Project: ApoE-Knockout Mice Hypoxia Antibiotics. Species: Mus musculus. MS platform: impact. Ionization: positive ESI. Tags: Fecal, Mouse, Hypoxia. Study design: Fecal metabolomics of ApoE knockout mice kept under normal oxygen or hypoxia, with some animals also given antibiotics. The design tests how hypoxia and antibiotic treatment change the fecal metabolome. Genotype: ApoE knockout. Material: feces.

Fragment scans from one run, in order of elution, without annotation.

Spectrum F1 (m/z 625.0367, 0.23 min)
data:
  125.990: 1
  245.936: 1
  287.951: 3
  289.943: 1
  290.928: 1
  291.941: 2
  309.952: 1
  311.947: 1
  331.954: 4
  351.959: 2
  353.957: 2
  373.964: 1
  393.970: 5
  395.967: 1
  411.981: 1
  413.979: 3
  415.972: 4
  455.987: 4
  456.988: 1
  475.992: 5
  477.989: 8
  478.987: 2
  540.006: 15
  541.008: 5
  558.017: 6
  559.019: 2
  622.028: 100
  623.031: 36

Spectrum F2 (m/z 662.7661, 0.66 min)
data:
  96.042: 11
  121.029: 31
  126.055: 21
  138.055: 17
  144.070: 21
  150.052: 18
  151.041: 13
  159.034: 12
  167.036: 27
  168.066: 32
  172.065: 17
  178.053: 20
  179.036: 15
  186.076: 55
  189.089: 26
  189.122: 18
  196.061: 11
  197.045: 25
  204.086: 68
  215.059: 12
  232.081: 11
  256.080: 23
  270.147: 25
  274.093: 100
  292.103: 51
  348.106: 14
  366.146: 21
  377.203: 33

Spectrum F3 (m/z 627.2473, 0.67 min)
data:
  121.028: 18
  126.056: 42
  138.055: 33
  139.060: 10
  144.068: 26
  151.038: 10
  167.035: 29
  168.042: 11
  168.064: 17
  172.062: 24
  179.033: 18
  186.077: 36
  189.087: 21
  196.062: 21
  197.046: 37
  204.088: 74
  214.070: 18
  215.056: 21
  256.084: 23
  274.094: 100
  275.097: 11
  288.164: 12
  292.100: 26
  293.114: 17
  495.180: 10
  623.031: 10
  624.032: 46
  625.035: 15

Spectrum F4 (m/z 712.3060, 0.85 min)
data:
  121.030: 18
  126.055: 12
  138.054: 10
  151.041: 13
  166.049: 8
  167.034: 41
  168.063: 11
  172.059: 8
  175.119: 9
  179.036: 15
  186.079: 13
  196.062: 9
  197.045: 31
  204.087: 11
  214.071: 12
  215.054: 10
  232.082: 9
  238.072: 8
  256.081: 8
  259.140: 10
  274.092: 100
  275.096: 18
  292.104: 31
  476.282: 43
  477.280: 10
  478.253: 8
  679.363: 70
  680.360: 35

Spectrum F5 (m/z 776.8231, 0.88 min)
data:
  121.027: 15
  126.055: 15
  138.055: 21
  144.060: 13
  167.035: 28
  178.050: 13
  179.035: 13
  186.075: 14
  189.127: 10
  197.045: 16
  204.087: 32
  205.090: 10
  214.069: 18
  229.120: 10
  232.078: 14
  256.081: 19
  274.093: 100
  275.097: 12
  292.105: 34
  298.138: 14
  366.139: 13
  399.184: 18
  488.272: 12
  498.262: 13
  516.270: 9
  517.274: 9
  605.313: 29
  606.314: 17

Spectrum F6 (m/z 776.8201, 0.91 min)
data:
  121.028: 7
  126.056: 12
  138.054: 12
  166.050: 8
  167.036: 20
  178.050: 9
  179.031: 8
  186.078: 14
  189.123: 6
  196.061: 6
  197.048: 19
  204.087: 16
  214.072: 7
  229.118: 11
  256.082: 17
  274.092: 100
  275.095: 15
  292.104: 20
  366.143: 7
  377.205: 8
  399.187: 12
  417.197: 8
  480.242: 7
  498.253: 11
  516.265: 11
  517.263: 8
  605.317: 29
  606.311: 9

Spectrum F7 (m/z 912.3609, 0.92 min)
data:
  138.055: 6
  166.051: 7
  167.034: 17
  168.064: 5
  179.035: 9
  186.077: 12
  196.060: 6
  197.046: 17
  204.086: 21
  214.070: 6
  215.055: 13
  217.119: 9
  256.081: 9
  274.093: 100
  275.097: 18
  292.103: 28
  293.105: 7
  495.178: 7
  541.231: 5
  603.296: 9
  604.299: 5
  624.255: 5
  642.272: 6
  643.276: 6
  660.284: 21
  661.282: 6
  876.389: 26
  877.399: 18

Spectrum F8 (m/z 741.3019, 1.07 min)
data:
  116.067: 20
  121.031: 30
  126.055: 24
  138.057: 63
  144.063: 18
  151.040: 15
  167.034: 28
  168.062: 31
  179.032: 21
  186.077: 27
  187.064: 14
  189.089: 19
  197.046: 19
  204.087: 31
  214.077: 18
  215.057: 15
  219.137: 18
  229.118: 28
  256.079: 36
  274.092: 100
  275.096: 17
  288.158: 24
  292.100: 35
  306.160: 27
  366.134: 14
  498.253: 15
  534.274: 53
  737.356: 15

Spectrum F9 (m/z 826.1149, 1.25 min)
data:
  86.096: 2
  115.058: 3
  138.054: 2
  139.066: 2
  144.063: 3
  144.080: 3
  146.060: 8
  147.059: 2
  147.958: 2
  158.041: 2
  159.087: 3
  168.071: 4
  178.049: 2
  188.071: 56
  189.073: 8
  190.077: 4
  205.099: 15
  330.104: 2
  344.979: 2
  393.978: 2
  534.690: 3
  540.001: 6
  570.267: 2
  622.027: 100
  622.898: 3
  623.030: 18
  624.037: 5
  753.365: 2

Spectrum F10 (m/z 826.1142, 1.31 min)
data:
  86.098: 2
  126.056: 3
  138.056: 3
  144.080: 3
  146.059: 4
  159.094: 3
  160.078: 2
  167.034: 3
  186.080: 2
  188.072: 46
  189.075: 6
  190.092: 2
  204.081: 3
  205.097: 16
  249.915: 2
  256.082: 3
  274.088: 2
  287.139: 2
  314.094: 2
  331.948: 2
  356.051: 2
  381.128: 2
  540.003: 4
  621.924: 4
  622.028: 100
  622.176: 2
  623.027: 16
  658.188: 2

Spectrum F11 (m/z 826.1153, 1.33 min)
data:
  132.077: 2
  138.056: 2
  146.060: 7
  147.064: 2
  167.960: 2
  179.037: 3
  188.072: 51
  189.075: 3
  197.052: 2
  204.085: 4
  205.099: 11
  206.101: 3
  225.132: 2
  272.135: 2
  274.091: 3
  305.096: 2
  366.142: 3
  412.103: 2
  443.214: 2
  477.999: 2
  504.605: 2
  522.215: 2
  540.008: 2
  573.224: 2
  621.917: 3
  622.027: 100
  623.029: 13
  624.040: 2

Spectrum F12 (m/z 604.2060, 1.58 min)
data:
  106.065: 35
  128.051: 10
  132.083: 10
  134.063: 12
  147.093: 16
  148.076: 12
  151.086: 20
  160.044: 33
  162.040: 11
  164.053: 9
  164.071: 13
  174.059: 59
  175.088: 61
  176.091: 11
  186.079: 12
  189.070: 31
  191.086: 16
  192.067: 18
  201.068: 11
  261.109: 17
  262.092: 13
  279.118: 44
  307.113: 57
  308.112: 27
  309.110: 10
  324.137: 100
  325.137: 36
  368.122: 21

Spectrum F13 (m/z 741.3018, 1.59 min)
data:
  121.029: 14
  126.054: 10
  161.091: 6
  167.035: 27
  179.035: 9
  186.076: 13
  189.089: 16
  196.060: 11
  197.045: 24
  201.126: 10
  204.088: 20
  214.071: 8
  215.055: 10
  219.136: 8
  229.118: 22
  256.082: 13
  274.092: 100
  275.096: 17
  292.103: 35
  306.165: 23
  316.152: 7
  324.140: 8
  399.188: 13
  417.198: 10
  498.253: 8
  516.262: 10
  534.275: 45
  535.279: 14

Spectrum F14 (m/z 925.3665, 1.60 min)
data:
  106.066: 11
  151.087: 9
  160.043: 13
  174.058: 9
  175.088: 15
  186.078: 13
  189.075: 8
  191.086: 9
  204.088: 28
  209.093: 6
  229.120: 10
  274.093: 37
  279.119: 7
  292.103: 16
  306.166: 10
  307.112: 33
  308.112: 8
  324.137: 100
  325.142: 19
  326.137: 9
  366.139: 12
  368.128: 28
  417.201: 6
  495.179: 19
  534.276: 44
  535.279: 9
  657.232: 8
  737.357: 9

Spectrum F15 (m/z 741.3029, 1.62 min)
data:
  121.029: 14
  126.055: 13
  138.055: 9
  167.035: 28
  179.035: 12
  186.078: 18
  189.087: 22
  196.062: 8
  197.046: 28
  201.124: 14
  204.087: 21
  214.073: 7
  215.058: 13
  219.137: 11
  229.118: 20
  232.082: 7
  256.083: 12
  274.093: 100
  275.096: 13
  292.101: 28
  306.166: 18
  316.150: 9
  366.141: 7
  399.189: 13
  417.198: 8
  495.180: 8
  534.277: 41
  535.278: 12

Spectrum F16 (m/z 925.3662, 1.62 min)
data:
  106.066: 16
  126.055: 11
  138.055: 14
  151.087: 9
  160.043: 12
  168.067: 11
  174.058: 12
  175.088: 18
  186.077: 17
  189.070: 12
  204.087: 41
  274.092: 32
  275.096: 13
  279.119: 10
  292.102: 20
  306.166: 11
  307.110: 27
  307.166: 9
  308.116: 13
  324.138: 100
  325.142: 15
  326.133: 9
  366.139: 8
  368.126: 23
  399.187: 8
  495.179: 15
  534.277: 54
  535.281: 12

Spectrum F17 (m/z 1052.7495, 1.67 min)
data:
  121.028: 9
  126.055: 7
  138.055: 11
  144.067: 5
  167.034: 12
  168.038: 5
  168.068: 7
  179.034: 6
  186.076: 21
  187.080: 4
  196.059: 5
  197.045: 13
  201.088: 4
  204.087: 38
  208.058: 4
  214.071: 7
  215.055: 10
  256.081: 8
  274.093: 100
  275.094: 12
  292.102: 47
  293.106: 6
  324.138: 6
  366.138: 11
  495.181: 7
  530.283: 8
  657.234: 5
  731.313: 5

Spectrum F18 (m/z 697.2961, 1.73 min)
data:
  121.028: 15
  126.054: 12
  138.057: 9
  151.038: 11
  167.034: 28
  179.036: 10
  185.092: 10
  186.076: 18
  197.045: 26
  201.122: 11
  203.106: 8
  204.087: 23
  214.072: 9
  215.056: 17
  219.133: 10
  228.138: 9
  232.084: 13
  247.113: 15
  256.081: 8
  274.092: 100
  275.093: 13
  292.105: 21
  316.133: 13
  334.141: 12
  366.139: 9
  428.251: 8
  446.261: 12
  449.205: 13

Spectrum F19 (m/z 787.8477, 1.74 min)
data:
  100.113: 11
  121.031: 15
  126.056: 27
  127.061: 9
  138.058: 19
  151.040: 17
  167.036: 37
  172.066: 10
  179.036: 12
  186.076: 11
  196.061: 12
  197.044: 32
  204.089: 27
  214.071: 13
  217.120: 11
  232.084: 10
  256.082: 9
  274.046: 15
  274.092: 100
  275.100: 20
  292.101: 22
  314.171: 13
  318.167: 10
  332.148: 10
  411.258: 31
  528.297: 9
  627.372: 57
  628.371: 26

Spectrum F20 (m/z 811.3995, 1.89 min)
data:
  126.055: 25
  138.055: 14
  144.066: 16
  167.034: 26
  168.065: 10
  179.036: 11
  183.148: 9
  186.077: 45
  187.081: 8
  196.062: 8
  197.046: 22
  204.088: 54
  211.145: 9
  214.072: 10
  215.056: 12
  215.140: 25
  232.082: 8
  256.081: 14
  274.093: 100
  275.096: 12
  292.102: 29
  308.195: 14
  409.244: 8
  495.175: 8
  537.303: 9
  733.424: 11
  751.435: 24
  752.433: 11

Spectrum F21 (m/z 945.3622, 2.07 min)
data:
  114.037: 3
  144.104: 1
  160.043: 100
  161.046: 7
  162.039: 5
  191.081: 12
  192.087: 2
  227.147: 1
  319.242: 2
  335.238: 2
  337.252: 7
  338.250: 3
  350.116: 56
  351.121: 9
  352.118: 3
  460.253: 2
  462.268: 38
  463.270: 16
  464.266: 3
  478.264: 3
  479.264: 2
  480.278: 17
  481.279: 6
  482.281: 2
  498.286: 12
  499.285: 2
  516.297: 3
  865.404: 2

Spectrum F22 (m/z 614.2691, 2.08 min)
data:
  126.023: 11
  159.117: 4
  199.149: 4
  208.064: 13
  209.133: 5
  211.148: 3
  213.165: 3
  227.144: 8
  227.181: 4
  229.158: 3
  241.160: 2
  241.196: 2
  255.174: 2
  295.209: 2
  319.242: 11
  320.245: 4
  337.252: 38
  338.255: 10
  352.156: 4
  462.266: 100
  463.270: 30
  464.268: 9
  478.265: 2
  480.275: 19
  481.280: 8
  498.284: 6
  499.288: 2
  536.247: 2

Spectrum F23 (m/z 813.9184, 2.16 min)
data:
  126.022: 21
  159.118: 4
  161.133: 3
  208.063: 6
  209.135: 3
  227.144: 4
  241.198: 4
  255.113: 6
  300.126: 3
  301.117: 15
  302.123: 3
  319.242: 7
  335.237: 4
  337.252: 26
  338.258: 9
  355.263: 9
  450.270: 3
  462.266: 100
  463.269: 27
  464.267: 9
  478.262: 9
  480.276: 65
  481.278: 18
  482.275: 6
  483.289: 3
  496.271: 6
  498.289: 20
  499.287: 4

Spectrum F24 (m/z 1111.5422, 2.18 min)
data:
  126.023: 5
  319.240: 4
  335.237: 3
  337.252: 16
  338.255: 5
  460.253: 5
  462.266: 100
  463.269: 31
  464.267: 13
  465.270: 3
  478.263: 12
  479.266: 3
  480.276: 73
  481.280: 24
  482.276: 8
  496.271: 7
  497.272: 5
  498.288: 63
  499.290: 17
  500.284: 4
  513.267: 2
  514.279: 5
  515.282: 4
  516.296: 12
  517.299: 5
  1013.573: 5
  1031.589: 8
  1032.588: 3

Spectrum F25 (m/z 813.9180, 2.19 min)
data:
  108.012: 7
  126.023: 34
  128.016: 7
  145.053: 6
  149.131: 6
  160.038: 6
  208.066: 10
  223.149: 7
  229.155: 6
  255.112: 21
  299.139: 9
  301.116: 33
  302.122: 13
  309.255: 8
  320.241: 6
  335.230: 7
  337.251: 31
  338.260: 9
  353.246: 7
  462.266: 100
  463.271: 30
  464.269: 11
  478.260: 11
  479.266: 7
  480.276: 57
  481.281: 25
  498.291: 17
  512.743: 7

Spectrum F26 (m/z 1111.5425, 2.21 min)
data:
  126.024: 3
  319.237: 2
  320.239: 2
  337.256: 12
  338.255: 4
  462.266: 100
  463.269: 25
  464.268: 12
  465.263: 2
  478.259: 2
  480.277: 60
  481.281: 16
  482.277: 6
  498.287: 35
  499.292: 9
  500.292: 3
  514.279: 2
  516.296: 12
  517.297: 2
  520.272: 2
  538.279: 2
  1013.576: 2
  1014.580: 2
  1015.592: 2
  1029.575: 2
  1031.586: 8
  1032.588: 5
  1111.535: 3

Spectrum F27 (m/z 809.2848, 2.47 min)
data:
  141.019: 4
  190.088: 4
  205.098: 7
  229.096: 4
  285.124: 7
  286.128: 10
  299.139: 100
  300.144: 24
  301.120: 9
  315.134: 6
  317.115: 6
  327.135: 6
  369.146: 5
  409.138: 4
  411.154: 9
  427.153: 4
  429.164: 9
  462.264: 4
  475.173: 7
  515.232: 6
  585.168: 4
  587.184: 6
  603.180: 7
  604.184: 5
  605.198: 4
  633.259: 5
  791.278: 4
  809.285: 62

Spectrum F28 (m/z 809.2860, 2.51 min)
data:
  160.044: 10
  169.093: 10
  184.073: 13
  190.092: 9
  205.096: 13
  255.116: 19
  283.105: 12
  284.125: 9
  287.137: 14
  299.141: 100
  299.205: 11
  300.143: 24
  301.125: 20
  327.124: 19
  333.097: 11
  369.149: 9
  411.158: 16
  462.243: 11
  475.141: 10
  475.171: 15
  476.175: 18
  515.224: 15
  585.172: 10
  587.178: 15
  603.171: 10
  604.190: 13
  634.270: 15
  809.284: 56

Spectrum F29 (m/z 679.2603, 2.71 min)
data:
  115.040: 30
  136.075: 7
  172.077: 9
  188.072: 40
  205.095: 13
  215.085: 14
  229.095: 7
  233.091: 14
  253.101: 7
  269.094: 9
  287.141: 7
  297.091: 16
  299.138: 7
  305.114: 17
  315.134: 53
  316.138: 7
  329.114: 100
  330.117: 23
  331.118: 10
  347.124: 12
  425.134: 15
  457.161: 28
  458.160: 12
  459.168: 7
  467.202: 6
  475.176: 7
  511.195: 11
  529.203: 12

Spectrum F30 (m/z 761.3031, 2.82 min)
data:
  124.997: 8
  141.017: 4
  162.037: 3
  184.074: 100
  185.079: 10
  204.113: 4
  212.139: 3
  215.141: 4
  224.109: 8
  241.141: 7
  242.138: 3
  270.118: 4
  293.210: 6
  299.138: 99
  300.144: 29
  301.144: 3
  326.140: 3
  339.130: 3
  341.150: 4
  342.261: 3
  449.221: 5
  457.158: 8
  475.171: 76
  476.173: 32
  477.165: 4
  584.258: 5
  614.802: 3
  669.274: 3

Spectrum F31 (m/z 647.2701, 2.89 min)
data:
  115.040: 6
  148.075: 4
  190.087: 9
  205.097: 8
  229.097: 4
  255.113: 7
  271.107: 3
  283.109: 4
  285.125: 4
  286.130: 5
  287.139: 4
  299.139: 100
  300.142: 23
  301.121: 11
  326.125: 5
  327.133: 11
  328.136: 4
  329.151: 6
  331.129: 3
  383.161: 3
  411.159: 3
  413.171: 4
  441.166: 12
  442.171: 4
  443.180: 10
  444.179: 3
  515.224: 3
  647.270: 29

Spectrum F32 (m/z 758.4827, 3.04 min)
data:
  85.029: 4
  144.103: 1
  183.176: 2
  184.074: 9
  285.206: 11
  286.208: 2
  342.263: 1
  344.280: 100
  345.283: 22
  346.285: 3

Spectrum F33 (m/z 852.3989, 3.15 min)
data:
  104.107: 5
  119.086: 3
  135.084: 2
  146.969: 3
  169.106: 2
  173.007: 2
  184.057: 3
  201.134: 2
  247.068: 2
  248.174: 3
  312.180: 2
  318.279: 2
  324.143: 2
  343.147: 3
  373.179: 2
  387.295: 3
  410.140: 2
  437.193: 100
  438.195: 32
  439.201: 11
  440.207: 4
  475.162: 3
  481.243: 3
  516.293: 5
  537.299: 3
  564.845: 3
  675.465: 3
  722.414: 2

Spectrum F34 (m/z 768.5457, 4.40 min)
data:
  140.070: 6
  146.982: 23
  147.121: 6
  165.095: 6
  184.074: 100
  185.076: 10
  185.136: 6
  195.005: 6
  201.119: 7
  216.923: 6
  217.099: 6
  232.090: 6
  235.225: 6
  350.143: 6
  375.257: 10
  377.254: 6
  417.269: 8
  418.331: 7
  460.159: 6
  493.166: 7
  509.229: 6
  563.491: 9
  585.492: 19
  629.550: 8
  709.476: 20
  752.386: 8
  766.534: 7
  768.555: 13

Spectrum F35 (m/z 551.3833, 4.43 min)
data:
  86.078: 2
  86.097: 3
  104.050: 2
  104.107: 20
  105.110: 5
  121.100: 2
  124.999: 9
  143.010: 2
  147.114: 2
  159.092: 2
  163.013: 2
  177.062: 2
  184.074: 100
  184.110: 2
  185.078: 12
  199.039: 2
  210.079: 2
  225.099: 2
  256.270: 2
  258.115: 3
  260.119: 2
  267.171: 2
  280.170: 2
  366.174: 2
  367.284: 2
  473.300: 3
  532.328: 2
  532.376: 3

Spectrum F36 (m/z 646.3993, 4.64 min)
data:
  163.001: 1
  165.092: 3
  166.096: 2
  181.009: 3
  199.022: 12
  200.028: 1
  451.351: 1
  468.355: 4
  469.227: 1
  469.365: 100
  470.278: 2
  470.369: 45
  471.374: 6
  472.375: 2
  511.377: 2
  627.393: 3
  628.388: 1
  646.398: 7

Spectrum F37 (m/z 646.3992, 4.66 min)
data:
  157.010: 2
  163.004: 1
  165.093: 3
  166.092: 1
  167.098: 1
  181.010: 2
  184.073: 1
  187.078: 2
  199.022: 14
  200.019: 1
  217.032: 2
  451.354: 2
  454.337: 1
  468.350: 4
  469.175: 1
  469.364: 100
  470.367: 39
  471.374: 6
  472.374: 1
  627.387: 2
  628.389: 2
  646.400: 7

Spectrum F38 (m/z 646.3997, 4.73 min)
data:
  152.033: 2
  175.117: 3
  181.010: 5
  184.076: 4
  187.074: 4
  198.982: 3
  199.020: 14
  200.037: 4
  218.088: 2
  222.091: 2
  228.151: 2
  233.001: 3
  239.148: 2
  243.189: 2
  248.205: 2
  285.186: 3
  315.030: 2
  353.066: 2
  469.264: 3
  469.363: 100
  470.368: 47
  471.319: 4
  471.371: 6
  472.364: 3
  627.376: 6
  628.395: 3
  644.007: 3
  646.401: 9

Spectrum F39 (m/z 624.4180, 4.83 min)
data:
  115.087: 2
  125.991: 1
  137.097: 1
  165.092: 29
  166.094: 3
  245.939: 1
  269.942: 2
  274.932: 1
  289.941: 2
  290.928: 1
  291.939: 1
  311.947: 1
  329.959: 1
  331.954: 3
  351.960: 2
  353.956: 1
  393.971: 5
  411.982: 1
  413.977: 4
  415.972: 3
  455.986: 4
  457.986: 1
  475.994: 4
  477.990: 7
  540.007: 16
  541.010: 2
  558.017: 6
  622.029: 100

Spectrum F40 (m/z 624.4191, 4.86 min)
data:
  125.993: 1
  165.092: 10
  166.095: 1
  269.938: 1
  274.936: 1
  287.946: 1
  289.942: 2
  290.929: 1
  292.928: 1
  331.953: 2
  349.967: 2
  351.958: 2
  352.943: 1
  353.958: 2
  371.968: 1
  391.973: 1
  393.971: 4
  413.975: 2
  415.977: 3
  455.988: 3
  457.983: 2
  475.994: 5
  477.989: 7
  478.988: 1
  540.007: 16
  541.009: 3
  558.016: 5
  622.027: 100

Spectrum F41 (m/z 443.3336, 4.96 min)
data:
  105.072: 9
  119.081: 5
  123.115: 4
  131.077: 6
  138.055: 5
  149.096: 5
  165.091: 18
  166.095: 5
  184.078: 5
  186.074: 5
  189.009: 5
  241.017: 5
  261.128: 4
  340.314: 4
  343.213: 5
  343.331: 4
  375.083: 5
  441.331: 5
  443.332: 100

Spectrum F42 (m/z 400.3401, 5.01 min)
data:
  85.027: 55
  115.052: 51
  121.100: 42
  129.079: 43
  131.080: 35
  144.100: 100
  180.114: 38
  184.076: 34
  216.187: 35
  223.170: 42
  251.154: 36
  264.279: 35
  267.963: 38
  282.849: 47
  311.291: 35
  319.193: 40
  333.150: 44
  337.223: 45
  339.221: 52

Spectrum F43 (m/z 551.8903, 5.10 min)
data:
  86.098: 7
  89.065: 9
  104.109: 30
  105.112: 7
  119.048: 7
  124.981: 9
  124.995: 11
  146.991: 8
  158.121: 8
  163.141: 7
  166.059: 8
  184.042: 8
  184.073: 100
  184.116: 8
  184.892: 7
  185.076: 6
  213.124: 7
  228.139: 8
  256.271: 8
  290.140: 8
  311.157: 7
  332.206: 9
  353.266: 6
  389.257: 7
  447.274: 8
  447.304: 7
  504.321: 6
  509.358: 8

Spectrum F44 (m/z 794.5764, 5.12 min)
data:
  86.097: 7
  98.986: 3
  120.083: 3
  125.000: 2
  146.981: 22
  147.986: 2
  160.045: 3
  163.151: 2
  164.991: 5
  184.075: 100
  185.078: 12
  198.973: 4
  339.293: 2
  455.260: 2
  589.517: 5
  592.536: 2
  599.487: 2
  611.500: 3
  612.499: 6
  624.508: 2
  733.529: 2
  734.540: 3
  735.480: 4
  737.501: 3
  748.505: 3
  749.502: 3
  792.592: 3
  794.572: 5

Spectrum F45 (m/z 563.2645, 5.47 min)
data:
  120.050: 8
  128.059: 5
  174.058: 7
  175.062: 6
  175.131: 5
  184.071: 5
  191.080: 5
  197.076: 6
  257.138: 6
  264.268: 12
  284.264: 7
  305.316: 7
  307.128: 6
  336.188: 5
  339.225: 4
  372.296: 6
  386.359: 6
  429.805: 6
  431.234: 4
  447.366: 7
  478.314: 6
  479.307: 4
  504.168: 5
  504.253: 8
  505.252: 9
  505.411: 7
  546.394: 6
  563.266: 100

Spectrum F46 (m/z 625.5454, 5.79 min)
data:
  115.086: 31
  116.071: 6
  125.993: 4
  250.912: 5
  289.948: 4
  291.939: 4
  331.951: 5
  347.305: 5
  353.953: 9
  357.306: 5
  365.316: 9
  366.303: 5
  393.975: 6
  413.983: 4
  415.974: 5
  457.985: 5
  475.994: 4
  477.989: 6
  478.992: 4
  540.006: 20
  541.010: 8
  542.009: 4
  558.019: 8
  559.011: 6
  622.027: 100
  623.031: 76
  624.035: 22
  625.545: 4

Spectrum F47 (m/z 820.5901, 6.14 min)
data:
  109.103: 5
  133.043: 5
  146.981: 17
  170.117: 5
  184.074: 100
  185.081: 6
  227.085: 5
  264.266: 8
  299.109: 5
  302.293: 4
  573.484: 5
  585.355: 5
  612.430: 4
  615.532: 4
  616.529: 5
  620.599: 5
  637.515: 14
  637.638: 7
  638.612: 8
  639.606: 9
  656.624: 6
  756.548: 5
  757.460: 4
  758.491: 6
  761.506: 7
  763.483: 6
  817.692: 6
  818.527: 5

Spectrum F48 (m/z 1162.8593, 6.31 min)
data:
  86.096: 14
  146.984: 40
  164.996: 7
  184.073: 85
  186.067: 8
  198.090: 8
  577.524: 14
  597.488: 7
  599.498: 19
  600.502: 11
  723.492: 42
  724.495: 14
  725.505: 8
  754.519: 10
  756.544: 10
  757.486: 7
  760.584: 9
  761.589: 12
  780.554: 21
  781.550: 10
  782.406: 9
  782.564: 100
  783.404: 7
  783.571: 58
  784.570: 16
  806.566: 10
  807.564: 8
  808.579: 9

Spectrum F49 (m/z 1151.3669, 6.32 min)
data:
  146.983: 21
  184.074: 100
  185.077: 6
  198.090: 4
  526.325: 3
  574.500: 3
  577.527: 4
  597.485: 3
  599.496: 8
  600.498: 4
  697.487: 5
  698.477: 3
  723.492: 10
  724.500: 8
  754.541: 6
  756.552: 8
  757.542: 2
  758.569: 5
  760.582: 16
  761.587: 10
  762.576: 4
  768.546: 3
  780.550: 3
  782.310: 3
  782.564: 30
  783.566: 17
  784.559: 5
  785.567: 3

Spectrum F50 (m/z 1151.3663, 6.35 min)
data:
  95.087: 3
  146.980: 17
  164.990: 4
  183.990: 4
  184.074: 100
  185.078: 12
  186.075: 4
  198.086: 3
  204.079: 3
  551.501: 3
  577.490: 3
  597.485: 3
  599.498: 8
  600.497: 3
  723.491: 21
  724.498: 7
  756.542: 10
  757.540: 4
  758.581: 4
  760.583: 17
  761.542: 7
  761.588: 11
  762.595: 5
  780.546: 4
  781.547: 4
  782.564: 44
  783.567: 24
  784.573: 7

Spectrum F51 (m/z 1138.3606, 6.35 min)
data:
  86.094: 6
  95.085: 5
  135.114: 4
  146.983: 22
  164.992: 8
  184.005: 5
  184.075: 100
  185.075: 8
  551.495: 6
  573.489: 4
  599.505: 7
  669.461: 4
  695.478: 6
  697.486: 7
  723.478: 7
  734.565: 11
  742.571: 5
  754.535: 4
  755.540: 6
  756.546: 18
  757.558: 7
  760.584: 14
  761.575: 10
  762.610: 6
  781.558: 5
  782.566: 30
  783.575: 14
  784.576: 7
